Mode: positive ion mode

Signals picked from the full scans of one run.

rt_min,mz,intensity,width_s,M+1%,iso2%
5.50,100.515,8.1e0,6,-,-
5.51,137.992,5.1e0,6,-,-
5.52,745.203,2.4e1,3,-,-
5.52,720.236,1.8e1,4,-,-
5.52,169.987,9.1e0,6,-,-
5.53,112.018,1.8e1,11,-,-
5.54,102.095,2.6e1,24,-,-
5.54,671.177,1.3e1,4,-,-
5.54,100.015,3.0e0,3,-,-
5.55,801.216,3.7e1,4,-,-
5.55,715.191,2.4e1,5,-,-
5.55,102.026,7.1e0,3,-,-
5.56,183.985,4.1e0,3,-,-
5.56,128.954,3.8e1,23,-,-
5.56,801.231,3.7e1,4,-,-
5.56,117.936,6.1e0,4,-,-
5.56,112.513,4.1e0,6,-,-
5.57,112.962,1.1e1,6,-,-
5.57,156.967,9.1e0,4,-,-
5.57,171.151,4.2e0,5,-,-
5.59,115.967,1.1e1,3,-,-
5.59,139.977,8.4e0,4,-,-
5.59,101.058,3.0e0,5,-,-
5.60,107.077,5.1e0,3,-,-
5.60,102.135,4.1e0,5,-,-
5.61,169.981,9.1e0,6,-,-
5.61,130.011,7.2e0,4,-,-
5.61,515.127,4.1e0,4,-,-
5.61,659.198,3.3e1,5,-,-
5.61,111.980,1.3e1,4,-,-
5.62,468.240,1.1e1,2,-,-
5.63,155.008,3.0e1,5,-,-
5.63,493.132,1.8e1,4,-,-
5.64,117.938,7.1e0,5,-,-
5.66,419.140,7.1e0,4,-,-
5.67,115.963,1.1e1,6,-,-
5.67,742.194,6.1e0,3,-,-
5.68,167.987,3.6e0,5,-,-
5.69,567.170,2.9e1,5,-,-
5.70,741.198,2.4e1,4,-,-
5.70,201.011,1.7e1,5,-,-
5.71,185.989,1.6e1,8,-,-
5.73,771.202,4.2e1,5,-,-
5.74,771.214,4.2e1,3,-,-
5.74,115.974,1.1e1,3,-,-
5.74,145.931,1.1e1,3,-,-
5.74,140.997,9.0e0,3,-,-
5.74,680.172,4.1e0,5,-,-
5.75,172.005,8.3e0,3,-,-
5.76,169.978,1.1e1,6,-,-
5.76,112.519,3.0e0,3,-,-
5.77,186.961,3.1e1,26,-,-
5.78,115.967,1.8e1,13,-,-
5.78,100.014,5.1e0,5,-,-
5.78,112.017,1.8e1,11,-,-
5.79,201.015,2.2e1,9,-,-
5.79,112.961,1.4e1,4,-,-
5.79,149.954,7.7e0,5,-,-
5.79,107.081,3.3e0,4,-,-
5.80,151.946,4.1e0,3,-,-
5.81,236.166,6.1e0,3,-,-
5.81,102.133,3.0e0,4,-,-
5.82,185.983,1.5e1,4,-,-
5.83,171.994,8.0e0,4,-,-
5.84,128.954,3.4e1,6,-,-
5.86,169.984,1.1e1,5,-,-
5.86,165.023,8.1e0,4,-,-
5.86,112.521,6.1e0,2,-,-
5.87,184.986,7.1e0,4,-,-
5.87,171.151,6.1e0,5,-,-
5.89,329.986,2.1e1,5,-,-
5.89,111.519,8.1e0,10,-,-
5.89,143.968,7.1e0,6,-,-
5.89,237.964,3.0e1,4,-,-
5.91,102.029,9.6e0,6,-,-
5.92,1285.949,1.0e1,2,-,-
5.92,169.976,6.4e0,4,-,-
5.92,1713.871,5.1e0,6,-,-
5.93,145.964,4.8e0,6,-,-
5.94,1478.001,8.1e0,5,-,-
5.94,1279.505,7.1e0,4,-,-
6.02,102.095,2.6e1,11,-,-
6.03,125.978,5.1e0,6,-,-
6.05,111.520,7.1e0,4,-,-
6.05,169.985,1.7e1,6,-,-
6.06,241.892,1.1e1,5,-,-
6.07,659.189,3.0e1,5,-,-
6.07,130.013,7.1e0,11,-,-
6.08,241.882,1.1e1,5,-,-
6.08,115.965,9.7e0,7,-,-
6.08,171.153,8.1e0,6,-,-
6.09,115.970,1.3e1,4,-,-
6.09,107.074,5.1e0,5,-,-
6.10,128.954,4.3e1,16,-,-
6.10,201.012,2.2e1,5,-,-
6.10,145.929,1.1e1,4,-,-
6.10,138.987,5.1e0,8,-,-
6.10,1048.447,5.1e0,3,-,-
6.11,169.981,1.4e1,6,-,-
6.11,629.113,7.1e0,5,-,-
